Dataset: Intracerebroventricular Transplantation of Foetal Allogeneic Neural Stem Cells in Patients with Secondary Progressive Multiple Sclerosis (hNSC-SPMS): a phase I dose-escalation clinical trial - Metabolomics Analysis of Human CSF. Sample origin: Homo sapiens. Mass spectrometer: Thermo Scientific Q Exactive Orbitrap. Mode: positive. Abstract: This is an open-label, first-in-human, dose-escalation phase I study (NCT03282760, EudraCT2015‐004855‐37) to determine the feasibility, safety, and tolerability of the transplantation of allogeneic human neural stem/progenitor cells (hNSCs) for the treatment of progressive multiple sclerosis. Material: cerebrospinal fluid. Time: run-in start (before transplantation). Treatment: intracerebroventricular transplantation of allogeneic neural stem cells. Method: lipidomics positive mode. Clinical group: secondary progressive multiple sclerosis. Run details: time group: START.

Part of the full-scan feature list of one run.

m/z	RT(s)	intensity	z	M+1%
206.175	55	2.0e4	-	-
225.072	55	1.9e4	-	-
353.069	56	5.5e4	-	-
431.315	56	3.1e4	-	-
486.095	57	5.9e4	-	-
415.151	57	4.2e4	-	-
199.039	57	4.0e4	-	-
490.228	57	1.7e4	-	-
427.089	59	2.6e4	-	-
228.269	60	5.7e4	-	-
160.045	60	4.6e4	-	-
202.056	60	3.9e4	-	-
220.971	60	2.3e4	-	-
218.107	60	2.2e4	-	-
195.054	60	1.5e4	-	-
179.076	61	5.8e4	-	-
228.159	61	3.4e4	-	-
200.023	61	2.9e4	-	-
391.012	61	2.6e4	-	-
671.217	61	2.6e4	-	-
596.223	61	2.2e4	-	-
341.001	61	1.9e4	-	-
140.068	61	1.7e4	-	-
506.202	61	1.4e4	-	-
439.188	63	3.4e4	-	-
442.228	63	2.8e4	-	-
531.272	63	2.1e4	-	-
420.970	63	2.0e4	-	-
328.091	63	2.0e4	-	-
383.220	63	1.7e4	-	-
176.023	63	1.5e4	-	-
413.073	64	2.7e5	1	30
429.047	64	1.2e5	1	27
158.012	64	1.1e5	-	-
389.015	64	8.9e4	-	-
290.269	64	3.1e4	-	-
363.156	64	2.7e4	-	-
360.057	64	2.3e4	-	-
521.184	64	2.1e4	-	-
346.126	64	2.1e4	-	-
